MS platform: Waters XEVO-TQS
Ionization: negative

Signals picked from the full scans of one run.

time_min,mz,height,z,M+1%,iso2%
13.50,214.978,3.1e6,-,-,-
13.50,179.511,2.8e6,-,-,-
13.50,312.926,2.2e6,-,-,-
13.50,269.074,2.1e6,-,-,-
13.50,421.240,2.0e6,-,-,-
13.50,174.773,2.0e6,-,-,-
13.55,226.886,2.2e6,-,-,-
13.55,341.285,1.9e6,-,-,-
13.59,160.752,2.5e6,-,-,-
13.59,421.111,2.3e6,-,-,-
13.59,146.475,2.0e6,-,-,-
13.59,365.035,1.8e6,-,-,-
13.63,157.103,2.3e6,-,-,-
13.63,326.818,2.2e6,-,-,-
13.63,158.768,2.0e6,-,-,-
13.68,175.093,2.8e6,-,-,-
13.68,298.522,2.4e6,-,-,-
13.68,313.054,2.4e6,-,-,-
13.68,337.124,2.3e6,-,-,-
13.68,174.517,2.0e6,-,-,-
13.68,134.695,1.8e6,-,-,-
13.72,179.767,3.0e6,-,-,-
13.72,327.202,2.6e6,-,-,-
13.72,268.754,2.4e6,-,-,-
13.72,172.980,2.3e6,-,-,-
13.72,158.896,2.3e6,-,-,-
13.72,169.587,2.2e6,-,-,-
13.72,280.789,2.1e6,-,-,-
13.72,365.163,2.1e6,-,-,-
13.72,312.798,2.1e6,-,-,-
13.72,174.709,1.6e6,-,-,-
13.76,180.279,3.2e6,-,-,-
13.76,299.034,3.1e6,-,-,-
13.76,141.353,2.9e6,-,-,-
13.76,156.847,2.2e6,-,-,-
13.76,124.259,2.2e6,-,-,-
13.76,281.173,2.1e6,-,-,-
13.76,479.619,2.0e6,-,-,-
13.76,174.453,1.7e6,-,-,-
13.81,169.523,2.6e6,-,-,-
13.81,267.025,2.2e6,-,-,-
13.81,169.907,2.0e6,-,-,-
13.81,217.539,2.0e6,-,-,-
13.81,203.838,1.5e6,-,-,-
13.81,241.162,1.5e6,-,-,-
13.85,266.897,1.6e6,-,-,-
13.90,200.445,2.9e6,-,-,-
13.90,313.246,2.5e6,-,-,-
13.90,299.098,2.4e6,-,-,-
13.90,217.987,2.3e6,-,-,-
13.90,240.906,2.0e6,-,-,-
13.90,223.301,2.0e6,-,-,-
13.90,160.560,1.6e6,-,-,-
13.94,146.539,2.2e6,-,-,-
13.94,212.609,2.0e6,-,-,-
13.94,298.586,2.0e6,-,-,-
13.94,156.719,1.9e6,-,-,-
13.94,269.266,1.9e6,-,-,-
13.98,180.343,2.3e6,-,-,-
13.98,227.270,2.3e6,-,-,-
13.98,298.138,1.7e6,-,-,-
14.03,336.868,2.5e6,-,-,-
14.03,451.582,2.2e6,-,-,-
14.03,479.683,2.0e6,-,-,-
14.03,157.039,2.0e6,-,-,-
14.03,158.960,1.9e6,-,-,-
14.07,174.901,3.1e6,-,-,-
14.07,134.951,2.5e6,-,-,-
14.07,227.078,2.2e6,-,-,-
14.07,327.010,2.0e6,-,-,-
14.12,205.887,2.6e6,-,-,-
14.12,174.965,2.4e6,-,-,-
14.12,341.221,2.1e6,-,-,-
14.12,281.365,2.0e6,-,-,-
14.16,174.837,3.1e6,-,-,-
14.16,179.639,2.7e6,-,-,-
14.16,174.773,2.3e6,-,-,-
14.16,340.389,2.3e6,-,-,-
14.16,216.322,2.3e6,-,-,-
14.16,224.005,2.2e6,-,-,-
14.16,224.069,1.7e6,-,-,-
14.20,451.646,3.5e6,-,-,-
14.20,180.087,3.2e6,-,-,-
14.20,298.842,2.7e6,-,-,-
14.20,284.694,2.7e6,-,-,-
14.20,479.555,2.6e6,-,-,-
14.20,227.206,2.3e6,-,-,-
14.20,266.961,2.2e6,-,-,-
14.20,327.266,2.1e6,-,-,-
14.29,217.731,3.5e6,-,-,-
14.29,61.451,2.9e6,-,-,-
14.29,175.157,2.6e6,-,-,-
14.29,217.667,2.1e6,-,-,-
14.29,253.197,1.6e6,-,-,-
14.29,214.338,1.5e6,-,-,-
14.34,146.603,3.3e6,-,-,-
14.34,134.823,2.0e6,-,-,-
14.34,365.227,2.0e6,-,-,-
14.34,147.244,1.9e6,-,-,-
14.34,169.971,1.8e6,-,-,-
14.34,217.603,1.6e6,-,-,-
14.38,175.093,3.2e6,-,-,-
14.38,340.453,2.0e6,-,-,-
14.38,340.581,1.8e6,-,-,-
14.42,298.714,2.8e6,-,-,-
14.42,281.237,2.3e6,-,-,-
14.42,364.779,2.2e6,-,-,-
14.42,296.474,1.8e6,-,-,-
14.42,227.142,1.8e6,-,-,-
14.42,156.783,1.7e6,-,-,-
14.47,365.291,2.1e6,-,-,-
14.47,256.590,2.1e6,-,-,-
14.51,223.941,3.0e6,-,-,-
14.51,127.845,2.8e6,-,-,-
14.51,158.896,2.5e6,-,-,-
14.51,134.759,2.3e6,-,-,-
14.51,479.427,2.2e6,-,-,-
14.51,312.606,1.9e6,-,-,-
14.56,451.582,2.0e6,-,-,-
14.56,256.655,1.9e6,-,-,-
14.56,223.365,1.9e6,-,-,-
14.60,313.118,2.2e6,-,-,-
14.60,280.853,2.0e6,-,-,-
14.64,223.557,2.7e6,-,-,-
14.64,327.202,2.0e6,-,-,-
14.64,312.542,1.7e6,-,-,-
14.69,169.459,1.9e6,-,-,-
14.77,223.749,3.4e6,-,-,-
14.77,221.828,3.2e6,-,-,-
